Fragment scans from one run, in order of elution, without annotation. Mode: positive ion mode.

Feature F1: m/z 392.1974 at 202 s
| m/z | rel. int. |
|---|---|
| 253.1635 | 100 |
| 260.1557 | 94 |
| 159.0835 | 84 |
| 157.0676 | 66 |
| 133.0668 | 49 |
| 271.1750 | 28 |
| 254.1660 | 18 |
| 197.0993 | 16 |
| 261.1591 | 12 |
| 107.0862 | 12 |
| 211.1161 | 9 |
| 160.0871 | 9 |
| 173.1001 | 8 |
| 158.0709 | 8 |
| 145.0670 | 7 |
| 183.0856 | 7 |
| 199.1163 | 7 |
| 134.0706 | 6 |
| 272.1789 | 6 |
| 198.1063 | 6 |
| 137.0617 | 5 |
| 347.2047 | 4 |

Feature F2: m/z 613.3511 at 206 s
| m/z | rel. int. |
|---|---|
| 613.3516 | 100 |
| 267.1623 | 20 |
| 268.1663 | 12 |
| 319.1142 | 4 |
| 366.1487 | 3 |
| 269.1663 | 2 |
| 365.1407 | 2 |
| 301.1038 | 2 |
| 181.0546 | 2 |
| 301.1413 | 2 |
| 611.3371 | 1 |
| 367.2169 | 1 |
| 610.3350 | 1 |
| 369.2317 | 1 |
| 367.1783 | 1 |
| 351.1829 | 1 |
| 353.2018 | 1 |
| 295.1603 | 1 |
| 268.1128 | 1 |
| 303.1294 | 1 |
| 209.1575 | 1 |
| 249.1089 | 1 |

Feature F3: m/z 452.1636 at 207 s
| m/z | rel. int. |
|---|---|
| 185.0846 | 100 |
| 153.0573 | 44 |
| 154.0647 | 21 |
| 268.0867 | 17 |
| 186.0877 | 9 |
| 124.0409 | 8 |
| 125.0623 | 6 |
| 155.0718 | 3 |
| 127.0402 | 3 |
| 449.2401 | 3 |
| 170.0624 | 2 |
| 267.1596 | 2 |
| 106.0313 | 2 |
| 269.0897 | 2 |
| 297.2262 | 2 |
| 241.1476 | 1 |
| 187.0845 | 1 |
| 105.0338 | 1 |
| 103.0404 | 1 |
| 450.2388 | 1 |
| 250.0788 | 1 |
| 85.0289 | 1 |

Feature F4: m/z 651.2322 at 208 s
| m/z | rel. int. |
|---|---|
| 337.1115 | 100 |
| 338.1155 | 19 |
| 133.0880 | 17 |
| 89.0599 | 8 |
| 177.1152 | 7 |
| 635.3951 | 4 |
| 339.1177 | 2 |
| 221.1439 | 1 |
| 134.0912 | 1 |
| 636.3991 | 1 |
| 175.1007 | 1 |

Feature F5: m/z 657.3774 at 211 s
| m/z | rel. int. |
|---|---|
| 657.3771 | 100 |
| 469.2208 | 15 |
| 471.2332 | 12 |
| 337.1116 | 5 |
| 470.2277 | 4 |
| 338.1203 | 3 |
| 263.0845 | 3 |
| 341.1693 | 3 |
| 467.2035 | 3 |
| 339.1143 | 3 |
| 341.1964 | 3 |
| 472.2372 | 2 |
| 654.3527 | 2 |
| 151.0421 | 2 |
| 655.3458 | 2 |
| 181.0536 | 2 |
| 125.0990 | 1 |
| 367.1517 | 1 |
| 655.2403 | 1 |
| 267.1628 | 1 |
| 342.1690 | 1 |
| 453.2226 | 1 |

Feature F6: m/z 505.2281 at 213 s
| m/z | rel. int. |
|---|---|
| 311.1822 | 100 |
| 162.0582 | 75 |
| 294.1559 | 46 |
| 179.0853 | 27 |
| 312.1836 | 24 |
| 207.1178 | 23 |
| 91.0548 | 16 |
| 295.1595 | 10 |
| 190.0904 | 10 |
| 505.2267 | 9 |
| 164.0734 | 8 |
| 163.0611 | 8 |
| 265.1472 | 6 |
| 180.0865 | 3 |
| 165.0581 | 3 |
| 267.1637 | 3 |
| 208.1205 | 3 |
| 313.1813 | 2 |
| 92.0588 | 2 |
| 133.1032 | 2 |
| 191.0936 | 2 |
| 329.1932 | 1 |

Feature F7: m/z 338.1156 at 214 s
| m/z | rel. int. |
|---|---|
| 338.1133 | 100 |
| 132.0809 | 61 |
| 267.1649 | 58 |
| 245.0758 | 40 |
| 105.0344 | 39 |
| 281.1910 | 29 |
| 89.0626 | 27 |
| 91.0558 | 26 |
| 320.2299 | 26 |
| 336.2010 | 26 |
| 318.2141 | 25 |
| 110.0652 | 24 |
| 336.1587 | 24 |
| 133.0907 | 24 |
| 121.0670 | 24 |
| 178.1291 | 23 |
| 149.0597 | 23 |
| 178.0935 | 23 |
| 163.0737 | 22 |
| 321.2278 | 22 |
| 319.2088 | 21 |
| 192.1380 | 21 |

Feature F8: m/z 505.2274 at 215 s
| m/z | rel. int. |
|---|---|
| 311.1820 | 100 |
| 162.0583 | 80 |
| 294.1552 | 47 |
| 179.0852 | 26 |
| 312.1842 | 22 |
| 207.1172 | 21 |
| 91.0545 | 17 |
| 295.1581 | 11 |
| 265.1467 | 9 |
| 505.2273 | 9 |
| 190.0898 | 8 |
| 163.0611 | 8 |
| 164.0731 | 8 |
| 208.1198 | 4 |
| 180.0887 | 3 |
| 267.1617 | 3 |
| 180.0715 | 3 |
| 165.0580 | 2 |
| 313.1812 | 2 |
| 133.1031 | 2 |
| 134.0619 | 2 |
| 266.1501 | 1 |

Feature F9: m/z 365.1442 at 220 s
| m/z | rel. int. |
|---|---|
| 365.1449 | 100 |
| 105.0336 | 13 |
| 363.1917 | 12 |
| 107.0518 | 11 |
| 164.1127 | 10 |
| 169.0399 | 9 |
| 156.1440 | 8 |
| 215.0296 | 8 |
| 167.0725 | 8 |
| 345.2231 | 8 |
| 307.2094 | 7 |
| 348.2273 | 7 |
| 319.2062 | 7 |
| 146.1010 | 7 |
| 247.0904 | 7 |
| 349.2017 | 7 |
| 149.0612 | 7 |
| 163.0745 | 6 |
| 193.0901 | 6 |
| 166.0896 | 6 |
| 234.1575 | 6 |
| 120.0826 | 5 |

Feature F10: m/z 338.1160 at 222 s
| m/z | rel. int. |
|---|---|
| 105.0350 | 100 |
| 215.0279 | 79 |
| 130.0675 | 66 |
| 230.0756 | 60 |
| 176.0748 | 57 |
| 197.0167 | 52 |
| 285.0713 | 51 |
| 267.0606 | 30 |
| 179.0060 | 29 |
| 149.0625 | 25 |
| 163.0315 | 25 |
| 106.0384 | 25 |
| 286.0744 | 23 |
| 181.0423 | 21 |
| 231.0790 | 21 |
| 216.0312 | 20 |
| 268.0639 | 15 |
| 207.0596 | 15 |
| 160.9952 | 14 |
| 225.0693 | 13 |
| 145.0205 | 11 |
| 198.0204 | 10 |

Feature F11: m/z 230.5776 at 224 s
| m/z | rel. int. |
|---|---|
| 105.0353 | 100 |
| 215.0282 | 89 |
| 197.0172 | 58 |
| 149.0630 | 50 |
| 179.0060 | 34 |
| 160.9949 | 18 |
| 95.0512 | 11 |
| 106.0389 | 9 |
| 150.0668 | 8 |
| 163.0313 | 8 |
| 216.0306 | 8 |
| 77.0392 | 8 |
| 150.1311 | 5 |
| 181.0423 | 5 |
| 198.0190 | 4 |
| 138.1310 | 4 |
| 117.0038 | 3 |
| 119.0040 | 3 |
| 145.0199 | 3 |
| 100.9914 | 2 |
| 56.9650 | 2 |
| 96.0539 | 2 |

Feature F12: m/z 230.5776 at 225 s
| m/z | rel. int. |
|---|---|
| 105.0355 | 100 |
| 215.0278 | 85 |
| 197.0170 | 62 |
| 149.0629 | 46 |
| 179.0058 | 30 |
| 160.9961 | 17 |
| 106.0391 | 11 |
| 95.0548 | 10 |
| 150.1320 | 9 |
| 77.0393 | 8 |
| 216.0313 | 8 |
| 150.0663 | 7 |
| 163.0308 | 6 |
| 198.0202 | 5 |
| 181.0423 | 5 |
| 138.1304 | 4 |
| 145.0203 | 3 |
| 180.0107 | 2 |
| 94.0659 | 2 |
| 100.9931 | 2 |
| 137.0144 | 2 |
| 119.0037 | 2 |

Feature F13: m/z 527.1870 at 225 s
| m/z | rel. int. |
|---|---|
| 181.0539 | 100 |
| 185.0853 | 23 |
| 182.0571 | 10 |
| 153.0578 | 9 |
| 325.1004 | 6 |
| 155.0731 | 4 |
| 199.0655 | 4 |
| 154.0632 | 3 |
| 186.0890 | 3 |
| 140.0502 | 2 |
| 343.1100 | 2 |
| 125.0624 | 1 |
| 109.0297 | 1 |
| 171.0679 | 1 |
| 183.0613 | 1 |

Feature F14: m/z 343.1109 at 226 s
| m/z | rel. int. |
|---|---|
| 105.0349 | 100 |
| 163.0789 | 80 |
| 181.0531 | 20 |
| 149.0633 | 8 |
| 341.2505 | 7 |
| 164.0836 | 6 |
| 106.0376 | 6 |
| 283.0343 | 5 |
| 95.0496 | 4 |
| 228.1063 | 4 |
| 140.0507 | 4 |
| 298.2484 | 4 |
| 285.0717 | 3 |
| 215.0284 | 3 |
| 230.0774 | 3 |
| 133.1034 | 3 |
| 155.0740 | 3 |
| 131.0542 | 3 |
| 153.0577 | 3 |
| 197.0150 | 3 |
| 267.0559 | 2 |
| 120.0829 | 2 |

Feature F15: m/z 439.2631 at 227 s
| m/z | rel. int. |
|---|---|
| 233.0843 | 100 |
| 231.1049 | 16 |
| 133.0890 | 12 |
| 89.0605 | 10 |
| 234.0868 | 6 |
| 437.2652 | 6 |
| 177.1158 | 6 |
| 149.0620 | 4 |
| 437.2201 | 3 |
| 285.0737 | 3 |
| 215.0269 | 2 |
| 124.0826 | 2 |
| 334.1070 | 2 |
| 249.1184 | 2 |
| 267.0591 | 2 |
| 239.0010 | 2 |
| 144.0819 | 1 |
| 233.0283 | 1 |
| 232.1078 | 1 |
| 105.0334 | 1 |
| 283.0350 | 1 |
| 231.0723 | 1 |

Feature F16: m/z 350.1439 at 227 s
| m/z | rel. int. |
|---|---|
| 178.0905 | 100 |
| 162.0953 | 57 |
| 204.0489 | 44 |
| 124.0894 | 40 |
| 120.0827 | 20 |
| 106.0664 | 19 |
| 120.0466 | 17 |
| 163.1004 | 14 |
| 226.0581 | 14 |
| 179.0943 | 11 |
| 227.1340 | 11 |
| 225.1184 | 8 |
| 186.0370 | 8 |
| 133.0666 | 7 |
| 122.0718 | 5 |
| 291.0982 | 4 |
| 164.1099 | 4 |
| 125.0938 | 4 |
| 104.0507 | 4 |
| 350.1431 | 3 |
| 205.0496 | 3 |
| 215.0278 | 3 |

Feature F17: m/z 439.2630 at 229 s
| m/z | rel. int. |
|---|---|
| 233.0844 | 100 |
| 437.2625 | 16 |
| 149.0640 | 11 |
| 247.0922 | 8 |
| 267.1315 | 8 |
| 231.1024 | 7 |
| 436.2469 | 6 |
| 133.0888 | 6 |
| 437.1968 | 6 |
| 229.0805 | 6 |
| 211.1776 | 4 |
| 133.1041 | 4 |
| 181.0511 | 4 |
| 107.0869 | 4 |
| 251.1630 | 4 |
| 368.2707 | 4 |
| 285.0714 | 4 |
| 143.1103 | 4 |
| 193.1626 | 4 |
| 419.1802 | 3 |
| 159.1209 | 3 |
| 124.0862 | 3 |

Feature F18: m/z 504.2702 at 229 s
| m/z | rel. int. |
|---|---|
| 221.1232 | 100 |
| 303.0931 | 54 |
| 151.0419 | 34 |
| 222.1267 | 17 |
| 373.1760 | 16 |
| 295.1574 | 15 |
| 251.1699 | 10 |
| 304.0941 | 9 |
| 123.0455 | 9 |
| 131.0504 | 9 |
| 181.0559 | 7 |
| 147.0467 | 6 |
| 267.0623 | 5 |
| 163.0767 | 5 |
| 233.0830 | 4 |
| 285.0775 | 4 |
| 267.1346 | 4 |
| 152.0432 | 4 |
| 139.0426 | 4 |
| 293.1408 | 4 |
| 313.0651 | 3 |
| 165.0570 | 3 |

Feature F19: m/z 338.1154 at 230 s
| m/z | rel. int. |
|---|---|
| 130.0680 | 100 |
| 176.0749 | 87 |
| 338.1168 | 37 |
| 124.0780 | 32 |
| 169.0783 | 21 |
| 131.0715 | 21 |
| 170.0832 | 20 |
| 215.0270 | 20 |
| 336.2281 | 19 |
| 318.2106 | 19 |
| 132.0836 | 18 |
| 110.0635 | 18 |
| 336.1974 | 18 |
| 152.0745 | 17 |
| 120.0819 | 17 |
| 146.1015 | 17 |
| 319.2076 | 16 |
| 105.0692 | 16 |
| 107.0507 | 15 |
| 177.0792 | 14 |
| 221.0845 | 12 |
| 183.0564 | 11 |

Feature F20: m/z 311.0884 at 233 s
| m/z | rel. int. |
|---|---|
| 156.0804 | 100 |
| 156.0151 | 40 |
| 108.0458 | 37 |
| 92.0504 | 22 |
| 311.0885 | 17 |
| 245.1093 | 11 |
| 154.0647 | 11 |
| 155.0723 | 8 |
| 173.0623 | 8 |
| 218.0283 | 7 |
| 157.0827 | 6 |
| 230.0852 | 5 |
| 141.0563 | 4 |
| 127.0524 | 3 |
| 110.0613 | 3 |
| 125.0604 | 3 |
| 157.0176 | 3 |
| 149.0627 | 2 |
| 109.0488 | 2 |
| 93.0553 | 2 |
| 120.0575 | 2 |
| 236.0405 | 1 |

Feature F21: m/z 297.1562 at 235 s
| m/z | rel. int. |
|---|---|
| 211.0806 | 100 |
| 215.0280 | 42 |
| 295.1620 | 34 |
| 197.0157 | 22 |
| 226.1498 | 20 |
| 252.1792 | 20 |
| 241.0893 | 18 |
| 212.0868 | 18 |
| 199.0803 | 17 |
| 225.0947 | 16 |
| 179.0055 | 13 |
| 237.0933 | 13 |
| 180.1418 | 12 |
| 165.1419 | 12 |
| 107.0514 | 12 |
| 105.0357 | 11 |
| 132.0592 | 10 |
| 131.0526 | 10 |
| 145.1044 | 10 |
| 279.2186 | 9 |
| 206.1695 | 9 |
| 130.0675 | 8 |

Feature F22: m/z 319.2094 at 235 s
| m/z | rel. int. |
|---|---|
| 275.1826 | 100 |
| 319.2091 | 47 |
| 257.1723 | 47 |
| 276.1848 | 16 |
| 257.2077 | 15 |
| 229.1738 | 12 |
| 149.0636 | 11 |
| 205.1013 | 10 |
| 150.0658 | 9 |
| 258.1769 | 9 |
| 105.0340 | 8 |
| 161.1067 | 8 |
| 151.0655 | 7 |
| 107.0507 | 7 |
| 160.1021 | 7 |
| 218.1113 | 6 |
| 148.0795 | 6 |
| 215.0323 | 6 |
| 146.1001 | 6 |
| 217.1731 | 5 |
| 230.1803 | 5 |
| 213.0887 | 4 |

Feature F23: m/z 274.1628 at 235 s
| m/z | rel. int. |
|---|---|
| 149.0626 | 100 |
| 105.0353 | 53 |
| 274.1633 | 52 |
| 232.1776 | 43 |
| 230.1701 | 29 |
| 120.0836 | 25 |
| 119.0750 | 20 |
| 214.1659 | 19 |
| 95.0614 | 17 |
| 150.0675 | 14 |
| 144.0830 | 14 |
| 172.0914 | 13 |
| 159.0813 | 11 |
| 173.0994 | 11 |
| 174.1020 | 11 |
| 95.0848 | 10 |
| 130.0669 | 9 |
| 150.1326 | 9 |
| 210.1341 | 8 |
| 202.1491 | 8 |
| 158.0770 | 8 |
| 169.0881 | 7 |

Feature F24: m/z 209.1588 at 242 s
| m/z | rel. int. |
|---|---|
| 105.0355 | 100 |
| 149.0633 | 49 |
| 95.0504 | 13 |
| 77.0379 | 8 |
| 150.1178 | 4 |
| 106.0397 | 4 |
| 207.1916 | 3 |
| 133.1043 | 3 |
| 105.0711 | 3 |
| 99.0447 | 3 |
| 91.0544 | 3 |
| 149.1007 | 3 |
| 93.0698 | 3 |
| 81.0697 | 2 |
| 153.0931 | 2 |
| 107.0890 | 2 |
| 109.0678 | 2 |
| 150.0646 | 2 |
| 121.0670 | 2 |
| 79.0556 | 2 |
| 131.0887 | 1 |
| 135.0472 | 1 |

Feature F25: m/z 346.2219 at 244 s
| m/z | rel. int. |
|---|---|
| 302.2300 | 100 |
| 165.1064 | 89 |
| 95.0625 | 19 |
| 303.2323 | 19 |
| 105.0355 | 18 |
| 150.1306 | 12 |
| 163.0794 | 12 |
| 164.0838 | 11 |
| 232.1871 | 10 |
| 232.1530 | 8 |
| 153.1045 | 8 |
| 166.1094 | 7 |
| 151.0897 | 6 |
| 280.2327 | 4 |
| 106.0380 | 4 |
| 152.0994 | 4 |
| 94.0666 | 4 |
| 95.0862 | 4 |
| 188.0757 | 3 |
| 109.1002 | 3 |
| 302.1887 | 3 |
| 327.2162 | 3 |

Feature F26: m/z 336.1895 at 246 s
| m/z | rel. int. |
|---|---|
| 130.0678 | 100 |
| 176.0749 | 81 |
| 146.1005 | 15 |
| 131.0704 | 9 |
| 177.0789 | 8 |
| 103.0561 | 5 |
| 120.0836 | 5 |
| 222.0828 | 4 |
| 131.0532 | 4 |
| 149.0642 | 4 |
| 290.1820 | 4 |
| 107.0502 | 4 |
| 192.1060 | 4 |
| 105.0346 | 2 |
| 336.1944 | 2 |
| 99.0803 | 2 |
| 158.0643 | 2 |
| 194.0865 | 2 |
| 147.1061 | 1 |
| 129.0709 | 1 |
| 193.1072 | 1 |
| 132.0808 | 1 |

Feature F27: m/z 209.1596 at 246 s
| m/z | rel. int. |
|---|---|
| 105.0351 | 100 |
| 149.0631 | 57 |
| 137.0865 | 18 |
| 95.0519 | 11 |
| 106.0395 | 6 |
| 77.0371 | 5 |
| 149.1019 | 3 |
| 105.0716 | 3 |
| 121.1025 | 3 |
| 91.0539 | 3 |
| 138.0906 | 3 |
| 106.0687 | 3 |
| 107.0857 | 3 |
| 94.0680 | 2 |
| 133.1032 | 2 |
| 108.0857 | 2 |
| 207.1880 | 2 |
| 107.0530 | 2 |
| 135.0865 | 2 |
| 123.0738 | 2 |
| 150.0970 | 2 |
| 119.0876 | 2 |

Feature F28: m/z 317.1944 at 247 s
| m/z | rel. int. |
|---|---|
| 149.0634 | 100 |
| 105.0350 | 37 |
| 150.0666 | 10 |
| 146.0634 | 4 |
| 106.0388 | 3 |
| 188.0745 | 3 |
| 170.0999 | 2 |
| 107.0516 | 2 |
| 283.2470 | 2 |
| 132.0847 | 2 |
| 161.1378 | 1 |
| 147.1191 | 1 |
| 315.2109 | 1 |
| 105.0713 | 1 |
| 144.0853 | 1 |
| 201.1693 | 1 |
| 95.0866 | 1 |
| 118.0684 | 1 |
| 145.1033 | 1 |

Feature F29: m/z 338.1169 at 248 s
| m/z | rel. int. |
|---|---|
| 130.0677 | 100 |
| 176.0750 | 75 |
| 146.0999 | 13 |
| 338.1173 | 12 |
| 131.0711 | 11 |
| 177.0788 | 11 |
| 192.1064 | 8 |
| 131.0529 | 8 |
| 120.0828 | 7 |
| 336.2203 | 7 |
| 336.1982 | 6 |
| 103.0560 | 6 |
| 105.0361 | 5 |
| 222.0820 | 4 |
| 290.1831 | 4 |
| 107.0525 | 4 |
| 276.2032 | 4 |
| 158.0644 | 3 |
| 190.9902 | 3 |
| 335.1849 | 3 |
| 149.0629 | 3 |
| 119.0775 | 3 |

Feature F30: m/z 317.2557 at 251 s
| m/z | rel. int. |
|---|---|
| 149.0634 | 100 |
| 105.0352 | 35 |
| 214.1134 | 13 |
| 226.1498 | 12 |
| 130.0526 | 11 |
| 150.0666 | 10 |
| 159.1205 | 7 |
| 281.2341 | 6 |
| 161.1369 | 5 |
| 252.1656 | 5 |
| 299.2443 | 4 |
| 131.0883 | 3 |
| 133.1049 | 3 |
| 147.1208 | 3 |
| 81.0703 | 3 |
| 298.2093 | 3 |
| 106.0387 | 3 |
| 199.1532 | 3 |
| 135.1202 | 3 |
| 157.1043 | 3 |
| 95.0869 | 3 |
| 107.0866 | 2 |

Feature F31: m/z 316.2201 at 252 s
| m/z | rel. int. |
|---|---|
| 149.0632 | 100 |
| 105.0351 | 35 |
| 214.1133 | 16 |
| 226.1491 | 14 |
| 130.0522 | 13 |
| 150.0665 | 9 |
| 252.1671 | 5 |
| 298.2093 | 4 |
| 159.1209 | 3 |
| 106.0391 | 3 |
| 152.1471 | 2 |
| 95.0507 | 2 |
| 81.0699 | 2 |
| 84.0446 | 2 |
| 131.0884 | 2 |
| 281.2339 | 2 |
| 112.0786 | 2 |
| 133.1040 | 2 |
| 227.1544 | 2 |
| 145.1044 | 1 |
| 215.1161 | 1 |
| 161.1355 | 1 |

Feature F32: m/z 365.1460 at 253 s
| m/z | rel. int. |
|---|---|
| 365.1450 | 100 |
| 363.2224 | 17 |
| 195.1025 | 16 |
| 363.1920 | 11 |
| 249.1588 | 10 |
| 121.0659 | 10 |
| 109.0677 | 9 |
| 107.0856 | 9 |
| 133.1045 | 9 |
| 105.0350 | 9 |
| 247.0920 | 9 |
| 135.1186 | 8 |
| 269.1922 | 8 |
| 130.0902 | 7 |
| 123.0466 | 6 |
| 99.0451 | 6 |
| 247.1882 | 6 |
| 121.1030 | 6 |
| 349.2081 | 6 |
| 163.1242 | 6 |
| 160.1137 | 6 |
| 303.1673 | 6 |

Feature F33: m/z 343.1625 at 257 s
| m/z | rel. int. |
|---|---|
| 163.0790 | 100 |
| 105.0352 | 84 |
| 164.0836 | 11 |
| 106.0390 | 5 |
| 327.2118 | 4 |
| 107.0867 | 4 |
| 139.1121 | 4 |
| 123.0835 | 3 |
| 167.0762 | 3 |
| 137.0989 | 3 |
| 147.1201 | 2 |
| 95.0504 | 2 |
| 99.0445 | 2 |
| 95.0867 | 2 |
| 323.2481 | 2 |
| 242.1599 | 2 |
| 105.0701 | 2 |
| 121.1029 | 2 |
| 159.1204 | 2 |
| 139.0819 | 2 |
| 167.1145 | 2 |
| 270.1895 | 2 |

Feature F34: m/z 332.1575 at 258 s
| m/z | rel. int. |
|---|---|
| 149.0632 | 100 |
| 105.0353 | 22 |
| 150.0669 | 8 |
| 209.1228 | 6 |
| 125.0619 | 3 |
| 107.0874 | 2 |
| 191.1106 | 2 |
| 146.0619 | 2 |
| 188.0753 | 1 |
| 210.1273 | 1 |
| 151.0702 | 1 |
| 163.1115 | 1 |
| 106.0375 | 1 |
| 127.1128 | 1 |

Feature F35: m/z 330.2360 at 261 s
| m/z | rel. int. |
|---|---|
| 149.0629 | 100 |
| 105.0347 | 25 |
| 209.1225 | 18 |
| 150.0672 | 6 |
| 125.0618 | 5 |
| 163.1162 | 4 |
| 191.1113 | 4 |
| 127.1140 | 3 |
| 181.1242 | 2 |
| 295.1988 | 2 |
| 210.1234 | 2 |
| 95.0496 | 2 |
| 277.1846 | 1 |
| 121.1032 | 1 |
| 119.0889 | 1 |
| 135.1217 | 1 |
| 155.1100 | 1 |
| 145.1028 | 1 |
| 106.0389 | 1 |
| 147.1217 | 1 |
| 109.0668 | 1 |

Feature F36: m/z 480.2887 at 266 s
| m/z | rel. int. |
|---|---|
| 251.1677 | 100 |
| 126.0251 | 46 |
| 478.3040 | 28 |
| 337.2607 | 22 |
| 462.2762 | 21 |
| 380.3427 | 18 |
| 464.2940 | 13 |
| 199.1523 | 13 |
| 159.1203 | 13 |
| 208.0679 | 13 |
| 252.1710 | 11 |
| 161.1357 | 10 |
| 339.2777 | 10 |
| 213.1705 | 9 |
| 249.1534 | 9 |
| 215.1844 | 9 |
| 145.1035 | 8 |
| 398.3531 | 8 |
| 480.2927 | 8 |
| 147.1188 | 8 |
| 133.1047 | 8 |
| 231.1789 | 7 |

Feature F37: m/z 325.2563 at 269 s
| m/z | rel. int. |
|---|---|
| 281.2295 | 100 |
| 325.2569 | 48 |
| 263.2187 | 42 |
| 282.2338 | 14 |
| 263.2537 | 9 |
| 235.2226 | 8 |
| 264.2206 | 7 |
| 223.2222 | 3 |
| 236.2266 | 3 |
| 211.1474 | 3 |
| 165.1429 | 2 |
| 224.1552 | 2 |
| 164.1349 | 2 |
| 283.2359 | 2 |
| 166.1273 | 1 |
| 307.2436 | 1 |
| 193.1376 | 1 |
| 210.1418 | 1 |
| 166.1510 | 1 |

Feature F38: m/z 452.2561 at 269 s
| m/z | rel. int. |
|---|---|
| 295.2131 | 100 |
| 251.1856 | 33 |
| 277.2032 | 24 |
| 327.1845 | 23 |
| 253.2011 | 21 |
| 159.1206 | 20 |
| 296.2155 | 19 |
| 211.1539 | 16 |
| 187.1172 | 15 |
| 435.2359 | 13 |
| 237.1687 | 13 |
| 252.1904 | 12 |
| 157.1048 | 12 |
| 452.2627 | 12 |
| 147.1188 | 12 |
| 209.1357 | 11 |
| 122.0294 | 11 |
| 215.1859 | 11 |
| 131.0880 | 10 |
| 416.2361 | 10 |
| 267.1823 | 9 |
| 213.1353 | 9 |

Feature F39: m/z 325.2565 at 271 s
| m/z | rel. int. |
|---|---|
| 281.2300 | 100 |
| 325.2552 | 41 |
| 263.2176 | 31 |
| 263.2540 | 14 |
| 282.2309 | 14 |
| 215.0278 | 13 |
| 197.0156 | 11 |
| 264.2222 | 8 |
| 235.2229 | 6 |
| 179.0050 | 5 |
| 211.1504 | 5 |
| 160.9946 | 4 |
| 166.1494 | 3 |
| 91.0562 | 3 |
| 107.0510 | 3 |
| 106.0648 | 3 |
| 145.1041 | 3 |
| 111.0832 | 3 |
| 105.0347 | 3 |
| 109.0664 | 3 |
| 223.2182 | 3 |
| 211.0340 | 3 |

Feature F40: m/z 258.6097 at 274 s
| m/z | rel. int. |
|---|---|
| 105.0346 | 100 |
| 163.0791 | 38 |
| 215.0283 | 37 |
| 197.0175 | 23 |
| 179.0064 | 14 |
| 106.0382 | 9 |
| 95.0498 | 6 |
| 164.0821 | 5 |
| 160.9954 | 5 |
| 216.0352 | 3 |
| 233.0390 | 3 |
| 151.0310 | 3 |
| 77.0403 | 2 |
| 131.0050 | 2 |
| 214.9943 | 2 |
| 191.0627 | 2 |
| 133.0207 | 1 |
| 229.0500 | 1 |
| 198.0166 | 1 |
| 209.0751 | 1 |
| 211.0340 | 1 |
| 107.0423 | 1 |

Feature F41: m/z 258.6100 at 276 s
| m/z | rel. int. |
|---|---|
| 105.0350 | 100 |
| 215.0280 | 77 |
| 197.0165 | 50 |
| 163.0792 | 41 |
| 179.0057 | 32 |
| 160.9948 | 14 |
| 106.0385 | 11 |
| 216.0325 | 8 |
| 164.0827 | 6 |
| 198.0206 | 5 |
| 95.0504 | 5 |
| 191.0625 | 4 |
| 217.0345 | 3 |
| 233.0403 | 3 |
| 131.0041 | 3 |
| 79.0555 | 2 |
| 151.0337 | 2 |
| 133.0174 | 2 |
| 91.0552 | 2 |
| 180.0075 | 2 |
| 77.0375 | 2 |
| 219.0187 | 2 |

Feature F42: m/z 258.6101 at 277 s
| m/z | rel. int. |
|---|---|
| 105.0355 | 100 |
| 215.0282 | 98 |
| 197.0175 | 60 |
| 163.0793 | 40 |
| 179.0064 | 37 |
| 160.9946 | 16 |
| 106.0385 | 11 |
| 216.0312 | 8 |
| 198.0211 | 6 |
| 164.0831 | 6 |
| 233.0395 | 5 |
| 95.0506 | 4 |
| 191.0652 | 4 |
| 180.0081 | 3 |
| 131.0054 | 3 |
| 209.0777 | 3 |
| 112.9928 | 2 |
| 133.0203 | 2 |
| 123.0470 | 2 |
| 77.0388 | 2 |
| 189.0486 | 2 |
| 151.0317 | 2 |

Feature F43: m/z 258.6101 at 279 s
| m/z | rel. int. |
|---|---|
| 105.0351 | 100 |
| 215.0277 | 82 |
| 197.0169 | 52 |
| 163.0794 | 44 |
| 179.0064 | 34 |
| 160.9959 | 12 |
| 106.0394 | 8 |
| 216.0333 | 7 |
| 164.0829 | 7 |
| 95.0496 | 5 |
| 112.9933 | 4 |
| 198.0213 | 4 |
| 131.0049 | 4 |
| 191.0642 | 4 |
| 149.0159 | 4 |
| 209.0727 | 3 |
| 180.0105 | 3 |
| 233.0367 | 3 |
| 77.0396 | 3 |
| 133.0181 | 2 |
| 207.0585 | 2 |
| 173.0522 | 2 |

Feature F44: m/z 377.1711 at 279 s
| m/z | rel. int. |
|---|---|
| 258.1093 | 100 |
| 215.0292 | 67 |
| 295.0931 | 51 |
| 197.0163 | 50 |
| 105.0347 | 28 |
| 313.1042 | 27 |
| 179.0069 | 26 |
| 197.0880 | 24 |
| 206.0931 | 18 |
| 209.0734 | 12 |
| 191.0648 | 12 |
| 277.0825 | 10 |
| 296.0976 | 9 |
| 160.9937 | 9 |
| 145.0740 | 8 |
| 149.0628 | 7 |
| 216.0298 | 7 |
| 259.1079 | 6 |
| 314.1096 | 6 |
| 255.0605 | 6 |
| 360.2626 | 5 |
| 173.0501 | 4 |

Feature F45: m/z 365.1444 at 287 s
| m/z | rel. int. |
|---|---|
| 365.1419 | 100 |
| 229.1731 | 58 |
| 160.1025 | 40 |
| 217.1752 | 38 |
| 274.1729 | 34 |
| 363.2233 | 27 |
| 215.1582 | 19 |
| 363.2724 | 16 |
| 95.0874 | 15 |
| 179.0074 | 13 |
| 107.0867 | 13 |
| 174.1206 | 13 |
| 264.1950 | 10 |
| 173.1095 | 10 |
| 218.1093 | 10 |
| 192.1378 | 9 |
| 230.1820 | 9 |
| 349.2078 | 9 |
| 161.1382 | 8 |
| 275.1818 | 8 |
| 146.1062 | 8 |
| 347.2820 | 8 |

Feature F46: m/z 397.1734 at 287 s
| m/z | rel. int. |
|---|---|
| 175.0431 | 100 |
| 245.1228 | 64 |
| 327.0930 | 26 |
| 163.0439 | 15 |
| 151.0428 | 14 |
| 176.0466 | 11 |
| 395.2952 | 11 |
| 147.0469 | 11 |
| 246.1245 | 9 |
| 205.0528 | 8 |
| 165.0606 | 7 |
| 123.0469 | 6 |
| 397.1762 | 6 |
| 119.0854 | 5 |
| 189.0581 | 5 |
| 394.2817 | 5 |
| 138.0945 | 5 |
| 171.1209 | 5 |
| 215.0370 | 4 |
| 353.2533 | 4 |
| 217.0541 | 4 |
| 277.2018 | 4 |

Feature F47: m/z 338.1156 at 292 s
| m/z | rel. int. |
|---|---|
| 338.1167 | 100 |
| 336.2313 | 41 |
| 295.2435 | 36 |
| 130.0663 | 34 |
| 294.2521 | 29 |
| 335.2255 | 26 |
| 336.1932 | 26 |
| 81.0697 | 25 |
| 121.1018 | 24 |
| 105.0345 | 24 |
| 215.0270 | 21 |
| 94.0654 | 20 |
| 163.0812 | 19 |
| 319.2505 | 19 |
| 176.1504 | 18 |
| 274.2211 | 18 |
| 322.2511 | 18 |
| 159.1211 | 17 |
| 192.1087 | 17 |
| 138.1287 | 17 |
| 193.1001 | 17 |

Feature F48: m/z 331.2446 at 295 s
| m/z | rel. int. |
|---|---|
| 149.0625 | 100 |
| 331.2446 | 40 |
| 105.0346 | 22 |
| 217.1754 | 11 |
| 150.0662 | 9 |
| 160.1040 | 8 |
| 193.1270 | 3 |
| 293.2178 | 3 |
| 174.1174 | 3 |
| 106.0383 | 3 |
| 173.1110 | 3 |
| 211.1366 | 2 |
| 133.1046 | 1 |
| 107.0855 | 1 |
| 139.1156 | 1 |
| 95.0497 | 1 |
| 95.0867 | 1 |
| 119.0878 | 1 |
| 137.0975 | 1 |
| 147.1193 | 1 |
| 125.0991 | 1 |
| 175.1171 | 1 |

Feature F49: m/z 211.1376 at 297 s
| m/z | rel. int. |
|---|---|
| 105.0350 | 100 |
| 149.0625 | 47 |
| 95.0498 | 12 |
| 106.0375 | 5 |
| 91.0556 | 5 |
| 93.0707 | 4 |
| 77.0404 | 4 |
| 105.0723 | 4 |
| 107.0512 | 3 |
| 150.0662 | 3 |
| 119.0868 | 3 |
| 79.0549 | 3 |
| 81.0333 | 3 |
| 135.1195 | 3 |
| 81.0703 | 3 |
| 83.0500 | 3 |
| 109.1004 | 3 |
| 95.0881 | 3 |
| 109.0654 | 2 |
| 131.0866 | 2 |
| 133.1023 | 2 |
| 107.0880 | 2 |

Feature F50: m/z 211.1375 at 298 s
| m/z | rel. int. |
|---|---|
| 105.0349 | 100 |
| 149.0627 | 53 |
| 95.0500 | 12 |
| 106.0385 | 8 |
| 77.0370 | 5 |
| 105.0714 | 4 |
| 150.0648 | 4 |
| 91.0559 | 4 |
| 107.0499 | 3 |
| 107.0852 | 2 |
| 81.0708 | 2 |
| 93.0702 | 2 |
| 83.0498 | 2 |
| 81.0332 | 2 |

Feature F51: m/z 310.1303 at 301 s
| m/z | rel. int. |
|---|---|
| 166.9594 | 100 |
| 116.0178 | 31 |
| 118.0336 | 21 |
| 100.0227 | 13 |
| 71.0130 | 10 |
| 184.9713 | 9 |
| 168.9563 | 4 |
| 159.0703 | 4 |
| 130.0680 | 3 |
| 91.0550 | 3 |
| 167.9600 | 2 |
| 95.0879 | 2 |
| 93.0711 | 2 |
| 179.9905 | 2 |
| 151.1156 | 2 |
| 308.1871 | 2 |
| 107.0855 | 2 |
| 107.0509 | 2 |
| 205.1260 | 2 |
| 119.0366 | 2 |
| 149.0601 | 2 |
| 120.0311 | 2 |

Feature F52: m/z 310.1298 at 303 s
| m/z | rel. int. |
|---|---|
| 166.9591 | 100 |
| 116.0176 | 38 |
| 118.0329 | 20 |
| 71.0128 | 15 |
| 100.0223 | 11 |
| 130.0678 | 6 |
| 184.9702 | 5 |
| 95.0854 | 4 |
| 133.1034 | 4 |
| 167.9623 | 4 |
| 149.0620 | 3 |
| 149.1019 | 3 |
| 105.0379 | 3 |
| 121.1025 | 3 |
| 146.0630 | 3 |
| 86.9897 | 3 |
| 105.0692 | 3 |
| 117.0204 | 3 |
| 165.0955 | 3 |
| 159.0695 | 2 |
| 119.0853 | 2 |
| 109.0997 | 2 |

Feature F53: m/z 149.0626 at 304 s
| m/z | rel. int. |
|---|---|
| 105.0357 | 100 |
| 95.0494 | 31 |
| 77.0392 | 25 |
| 149.0623 | 11 |
| 106.0379 | 5 |

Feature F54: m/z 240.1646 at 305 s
| m/z | rel. int. |
|---|---|
| 105.0346 | 100 |
| 163.0779 | 24 |
| 106.0376 | 11 |
| 95.0507 | 7 |
| 77.0385 | 6 |
| 164.0816 | 4 |
| 79.0547 | 4 |
| 91.0558 | 3 |
| 150.1320 | 3 |
| 196.1343 | 3 |
| 123.0458 | 3 |
| 107.0881 | 2 |

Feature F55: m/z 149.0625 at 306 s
| m/z | rel. int. |
|---|---|
| 105.0366 | 100 |
| 95.0489 | 32 |
| 77.0389 | 25 |
| 149.0625 | 10 |
| 106.0436 | 7 |
| 91.0563 | 3 |

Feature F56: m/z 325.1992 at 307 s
| m/z | rel. int. |
|---|---|
| 130.0670 | 100 |
| 279.1917 | 22 |
| 146.0628 | 18 |
| 188.0752 | 18 |
| 325.1959 | 13 |
| 138.1296 | 12 |
| 144.0838 | 11 |
| 152.1469 | 11 |
| 323.2783 | 10 |
| 131.0689 | 9 |
| 118.0666 | 7 |
| 150.1313 | 6 |
| 196.1368 | 5 |
| 147.0676 | 4 |
| 280.1941 | 4 |
| 145.0872 | 3 |
| 188.1457 | 3 |
| 209.1115 | 3 |
| 215.0253 | 3 |
| 208.0955 | 3 |
| 281.2082 | 2 |
| 106.0667 | 2 |

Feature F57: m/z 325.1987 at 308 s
| m/z | rel. int. |
|---|---|
| 130.0668 | 100 |
| 279.1924 | 17 |
| 146.0626 | 16 |
| 188.0734 | 14 |
| 323.2740 | 13 |
| 131.0704 | 11 |
| 144.0837 | 11 |
| 209.1107 | 9 |
| 138.1299 | 8 |
| 118.0673 | 7 |
| 152.1459 | 6 |
| 150.1311 | 6 |
| 139.1141 | 5 |
| 325.1986 | 5 |
| 119.0878 | 5 |
| 196.1381 | 4 |
| 215.0302 | 4 |
| 208.1010 | 4 |
| 106.0652 | 3 |
| 188.1470 | 3 |
| 280.1958 | 3 |
| 145.0900 | 3 |

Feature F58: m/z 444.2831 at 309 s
| m/z | rel. int. |
|---|---|
| 149.0619 | 100 |
| 149.0261 | 31 |
| 105.0347 | 23 |
| 444.2831 | 12 |
| 163.0784 | 12 |
| 272.1695 | 7 |
| 133.0684 | 5 |
| 150.0650 | 4 |
| 426.2746 | 4 |
| 227.1320 | 3 |
| 99.0809 | 3 |
| 193.0892 | 3 |
| 442.2751 | 3 |
| 120.0832 | 3 |
| 95.0864 | 3 |
| 145.1056 | 3 |
| 233.0826 | 3 |
| 170.1248 | 3 |
| 256.1940 | 3 |
| 247.1244 | 3 |
| 228.1777 | 2 |
| 133.1019 | 2 |

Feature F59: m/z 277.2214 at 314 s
| m/z | rel. int. |
|---|---|
| 105.0714 | 100 |
| 107.0864 | 89 |
| 166.0900 | 87 |
| 109.1032 | 81 |
| 107.0527 | 79 |
| 133.1039 | 71 |
| 164.1448 | 70 |
| 123.0798 | 70 |
| 95.0843 | 61 |
| 222.1572 | 60 |
| 149.1398 | 58 |
| 131.0825 | 57 |
| 81.0704 | 55 |
| 108.0799 | 53 |
| 147.1200 | 52 |
| 119.0845 | 50 |
| 177.1428 | 49 |
| 111.0833 | 46 |

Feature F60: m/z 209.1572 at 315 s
| m/z | rel. int. |
|---|---|
| 105.0344 | 100 |
| 149.0630 | 45 |
| 95.0502 | 12 |
| 133.1033 | 6 |
| 77.0401 | 6 |
| 150.0634 | 4 |
| 106.0398 | 3 |
| 81.0705 | 3 |
| 107.0855 | 3 |
| 105.0707 | 3 |
| 137.0626 | 3 |
| 153.0770 | 3 |
| 119.0826 | 3 |
| 190.1284 | 3 |

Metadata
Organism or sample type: Homo sapiens
Mass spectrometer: maXis
Preparation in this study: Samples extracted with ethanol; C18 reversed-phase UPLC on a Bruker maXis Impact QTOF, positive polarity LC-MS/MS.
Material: feces
Method: C18 RP-UPLC maXis Impact positive mode
Clinical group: healthy late preterm infant
Accession: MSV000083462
